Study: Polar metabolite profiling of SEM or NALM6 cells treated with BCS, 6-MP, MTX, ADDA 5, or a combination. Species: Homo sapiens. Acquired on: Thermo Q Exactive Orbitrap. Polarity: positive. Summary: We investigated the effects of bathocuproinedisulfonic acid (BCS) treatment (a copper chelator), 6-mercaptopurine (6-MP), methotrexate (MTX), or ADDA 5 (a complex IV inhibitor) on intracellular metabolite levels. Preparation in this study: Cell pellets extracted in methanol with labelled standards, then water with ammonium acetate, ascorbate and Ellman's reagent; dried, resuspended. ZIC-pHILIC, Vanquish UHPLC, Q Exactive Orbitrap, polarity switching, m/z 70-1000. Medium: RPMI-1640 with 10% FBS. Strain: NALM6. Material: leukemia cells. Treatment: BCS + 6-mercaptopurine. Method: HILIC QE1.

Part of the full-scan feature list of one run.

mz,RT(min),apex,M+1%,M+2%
145.170,14.49,5.1e4,-,-
445.382,14.49,5.0e4,-,-
566.016,14.49,4.8e4,-,-
179.045,14.49,4.8e4,-,-
164.082,14.49,4.7e4,-,-
154.044,14.49,4.5e4,-,-
226.159,14.49,4.0e4,-,-
121.076,14.49,3.9e4,-,-
176.055,14.49,3.7e4,-,-
121.028,14.49,3.7e4,-,-
158.081,14.49,3.4e4,-,-
128.107,14.49,3.3e4,-,-
277.199,14.49,3.2e4,-,-
140.045,14.49,3.1e4,-,-
207.076,14.49,3.0e4,-,-
172.169,14.49,3.0e4,-,-
179.027,14.49,2.8e4,-,-
136.050,14.49,2.8e4,-,-
175.112,14.51,6.6e4,-,-
456.231,14.51,5.4e4,-,-
302.247,14.51,4.8e4,-,-
452.246,14.51,4.6e4,-,-
390.958,14.51,4.3e4,-,-
215.223,14.51,4.1e4,-,-
188.103,14.51,3.9e4,-,-
315.970,14.51,3.9e4,-,-
124.021,14.51,3.8e4,-,-
164.034,14.51,3.7e4,-,-
548.228,14.51,3.6e4,-,-
397.202,14.51,3.6e4,-,-
193.122,14.51,3.2e4,-,-
190.061,14.51,3.0e4,-,-
260.185,14.51,2.9e4,-,-
156.948,14.51,2.8e4,-,-
150.066,14.54,3.0e4,-,-
164.045,14.54,2.7e4,-,-
140.107,14.57,4.8e4,-,-
180.029,14.57,4.6e4,-,-
152.082,14.57,4.4e4,-,-
168.946,14.57,3.3e4,-,-
201.123,14.57,3.2e4,-,-
137.034,14.57,3.2e4,-,-
191.081,14.57,2.7e4,-,-
139.123,14.60,8.8e5,-,-
159.076,14.60,2.3e5,-,-
72.081,14.60,1.9e5,-,-
152.034,14.60,1.2e5,-,-
115.123,14.60,1.2e5,-,-
160.060,14.60,6.1e4,-,-
172.024,14.60,6.0e4,-,-
136.075,14.60,5.7e4,-,-
176.082,14.60,5.3e4,-,-
343.147,14.60,5.1e4,-,-
118.082,14.60,4.9e4,-,-
168.029,14.60,4.8e4,-,-
205.060,14.60,4.7e4,-,-
183.040,14.60,4.7e4,-,-
120.102,14.60,4.4e4,-,-
273.032,14.60,4.1e4,-,-
186.039,14.60,4.0e4,-,-
227.066,14.60,3.6e4,-,-
112.087,14.60,3.0e4,-,-
208.169,14.60,2.9e4,-,-
302.244,14.62,7.4e4,-,-
173.092,14.62,5.6e4,-,-
157.170,14.62,3.0e4,-,-
186.112,14.62,2.8e4,-,-
204.050,14.62,2.8e4,-,-
439.224,14.65,5.4e4,-,-
444.379,14.68,1.9e5,-,-
229.129,14.68,1.4e5,-,-
503.230,14.68,6.9e4,-,-
286.248,14.68,6.6e4,-,-
117.113,14.68,6.1e4,-,-
159.168,14.68,5.0e4,-,-
305.141,14.68,4.8e4,-,-
180.109,14.68,4.5e4,-,-
100.076,14.68,4.5e4,-,-
96.081,14.68,4.4e4,-,-
98.096,14.68,4.3e4,-,-
171.040,14.68,4.0e4,-,-
214.118,14.68,3.6e4,-,-
286.139,14.68,3.5e4,-,-
244.154,14.68,3.1e4,-,-
352.168,14.68,2.9e4,-,-
75.055,14.71,7.9e5,-,-
185.184,14.71,2.9e4,-,-
710.076,14.76,5.7e4,-,-
249.108,14.79,6.1e4,-,-
230.027,14.79,5.9e4,-,-
167.038,14.79,5.1e4,-,-
225.071,14.79,4.9e4,-,-
190.034,14.79,3.7e4,-,-
241.154,14.79,3.5e4,-,-
272.185,14.79,3.5e4,-,-
149.059,14.79,3.3e4,-,-
208.045,14.79,3.3e4,-,-
409.072,14.82,4.6e5,16,-
119.085,14.82,2.6e5,-,-
327.139,14.82,2.1e5,-,-
414.026,14.82,1.5e5,-,-
436.009,14.82,8.4e4,-,-
248.123,14.82,6.3e4,-,-
271.095,14.82,5.5e4,-,-
368.164,14.82,5.3e4,-,-
367.094,14.82,5.1e4,-,-
135.055,14.82,5.1e4,-,-
166.013,14.82,4.6e4,-,-
734.981,14.82,4.5e4,-,-
140.045,14.82,4.5e4,-,-
143.045,14.82,4.1e4,-,-
118.050,14.82,4.0e4,-,-
242.065,14.82,4.0e4,-,-
198.017,14.82,4.0e4,-,-
178.061,14.82,3.6e4,-,-
162.066,14.82,3.4e4,-,-
419.113,14.82,3.3e4,-,-
202.921,14.82,3.3e4,-,-
266.172,14.82,3.2e4,-,-
169.133,14.82,3.2e4,-,-
220.925,14.82,2.9e4,-,-
364.023,14.82,2.7e4,-,-
98.071,14.84,6.0e5,5,-
76.039,14.84,1.4e5,-,-
114.066,14.84,1.0e5,-,-
124.082,14.84,9.2e4,-,-
185.055,14.84,5.5e4,-,-
179.092,14.84,4.4e4,-,-
132.065,14.84,4.0e4,-,-
196.119,14.84,3.8e4,-,-
304.899,14.84,3.8e4,-,-
182.045,14.84,3.3e4,-,-
136.084,14.84,2.8e4,-,-
194.092,14.84,2.7e4,-,-
206.092,14.87,3.5e4,-,-
166.064,14.87,3.0e4,-,-
206.056,14.87,2.6e4,-,-
72.068,14.95,6.4e4,-,-
176.055,14.95,3.4e4,-,-
158.986,14.95,3.1e4,-,-
377.984,14.95,2.9e4,-,-
113.034,14.95,2.8e4,-,-
100.063,14.98,2.2e5,-,-
424.966,14.98,6.5e4,-,-
153.077,14.98,5.7e4,-,-
468.240,14.98,2.7e4,-,-
221.113,15.01,1.4e5,-,-
172.108,15.01,7.6e4,-,-
206.113,15.01,5.6e4,-,-
239.027,15.01,3.1e4,-,-
158.081,15.01,2.8e4,-,-
202.118,15.03,6.1e5,9,-
525.280,15.03,6.5e4,-,-
167.106,15.03,3.7e4,-,-
374.362,15.03,3.1e4,-,-
399.250,15.03,3.0e4,-,-
164.103,15.03,2.8e4,-,-
182.117,15.03,2.8e4,-,-
450.930,15.09,6.2e4,-,-
98.096,15.09,4.5e4,-,-
456.938,15.14,3.3e5,19,-
434.956,15.14,7.9e4,-,-
472.912,15.14,6.5e4,-,-
478.920,15.14,4.9e4,-,-
430.000,15.17,2.6e5,14,-
196.133,15.17,5.0e4,-,-
160.133,15.17,4.8e4,-,-
137.050,15.17,3.7e4,-,-
548.228,15.17,3.5e4,-,-
300.216,15.17,3.2e4,-,-
471.269,15.17,2.9e4,-,-
209.055,15.20,2.8e4,-,-
101.098,15.22,3.9e4,-,-
174.997,15.28,3.8e4,-,-
710.219,15.33,4.5e4,-,-
88.087,15.36,5.7e4,-,-
167.034,15.36,3.8e4,-,-
364.023,15.36,3.1e4,-,-
73.076,15.39,5.0e4,-,-
163.075,15.39,4.0e4,-,-
225.196,15.39,3.6e4,-,-
172.060,15.39,3.5e4,-,-
273.032,15.39,2.9e4,-,-
84.044,15.42,3.0e5,-,-
176.139,15.42,1.7e5,-,-
102.068,15.42,1.4e5,-,-
117.113,15.42,6.4e4,-,-
117.138,15.42,4.1e4,-,-
189.196,15.42,4.1e4,-,-
153.091,15.42,4.0e4,-,-
101.044,15.42,3.9e4,-,-
132.065,15.42,3.6e4,-,-
172.096,15.42,3.4e4,-,-
168.029,15.42,3.4e4,-,-
119.081,15.42,3.3e4,-,-
178.035,15.42,3.2e4,-,-
140.070,15.42,3.2e4,-,-
446.980,15.42,3.2e4,-,-
180.102,15.42,2.9e4,-,-
164.143,15.44,5.8e4,-,-
